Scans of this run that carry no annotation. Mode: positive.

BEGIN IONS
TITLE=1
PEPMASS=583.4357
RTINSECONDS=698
165.0991 13
226.9478 24
254.2808 12
447.9063 12
503.4319 11
521.5733 14
536.5779 21
580.6352 17
581.4476 13
583.4312 100
END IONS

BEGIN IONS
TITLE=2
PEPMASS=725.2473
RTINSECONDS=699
226.9543 12
233.1141 21
367.1850 12
369.1975 15
521.2695 13
524.8147 11
685.3409 10
685.4326 100
686.4315 30
687.4448 12
END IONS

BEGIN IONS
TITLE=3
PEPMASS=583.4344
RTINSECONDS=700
226.9538 5
282.3129 5
379.9077 6
447.8990 5
484.3559 5
503.4383 7
536.5728 5
580.6370 9
581.6334 10
583.4305 100
END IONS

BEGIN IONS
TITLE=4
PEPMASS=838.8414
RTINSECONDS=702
226.9493 100
362.9223 18
363.1846 6
566.8881 23
634.8718 19
669.5274 5
702.8615 16
737.7994 6
770.8535 9
836.6000 6
END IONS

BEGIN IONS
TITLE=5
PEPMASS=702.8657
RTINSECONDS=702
158.9637 33
226.9522 76
235.1322 11
303.1595 9
345.2048 11
362.9277 35
373.2379 10
374.2452 11
430.9136 100
566.8917 19
END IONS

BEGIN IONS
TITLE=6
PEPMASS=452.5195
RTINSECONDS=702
151.0300 8
227.8254 11
240.2719 10
242.2916 8
291.2651 9
300.3326 11
334.2671 8
385.3051 12
450.2453 9
452.5155 100
END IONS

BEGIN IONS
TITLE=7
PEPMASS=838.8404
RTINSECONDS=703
226.9507 100
227.9498 15
294.9377 13
362.9237 19
430.9081 30
498.8997 28
566.8845 19
634.8765 20
702.8562 30
770.8405 21
END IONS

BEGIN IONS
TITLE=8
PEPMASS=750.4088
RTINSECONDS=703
449.1653 10
615.8287 14
695.3472 11
709.2454 10
709.3790 100
710.3781 40
711.3776 46
712.3800 12
746.8391 10
747.8386 14
END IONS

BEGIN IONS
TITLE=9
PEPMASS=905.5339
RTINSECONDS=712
226.9509 100
362.9288 32
430.9122 24
498.9071 21
566.8891 20
627.2338 29
628.2343 33
634.8647 25
770.8464 20
905.5305 26
END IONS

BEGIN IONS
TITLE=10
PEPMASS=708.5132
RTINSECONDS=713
226.9533 29
495.2639 100
552.3195 18
642.5824 26
643.5764 22
663.4559 40
664.4600 19
705.4681 19
706.4723 22
708.5090 46
END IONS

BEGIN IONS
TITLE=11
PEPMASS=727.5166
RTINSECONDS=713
226.9495 5
685.4364 100
686.4375 52
687.4418 16
688.4553 6
727.5105 7
END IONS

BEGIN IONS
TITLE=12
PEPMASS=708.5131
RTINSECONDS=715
439.2043 27
495.2663 100
496.2685 38
551.3289 74
552.3307 23
607.3865 29
642.5840 17
663.4513 68
664.4572 25
708.5098 63
END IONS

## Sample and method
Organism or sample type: Cyanobacteria
Instrument: maXis
Preparation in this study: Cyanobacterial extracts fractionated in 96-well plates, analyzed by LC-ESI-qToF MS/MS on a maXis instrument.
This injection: method: LC-ESI-qToF MS/MS, maXis
Project: Cyanobacteria
MassIVE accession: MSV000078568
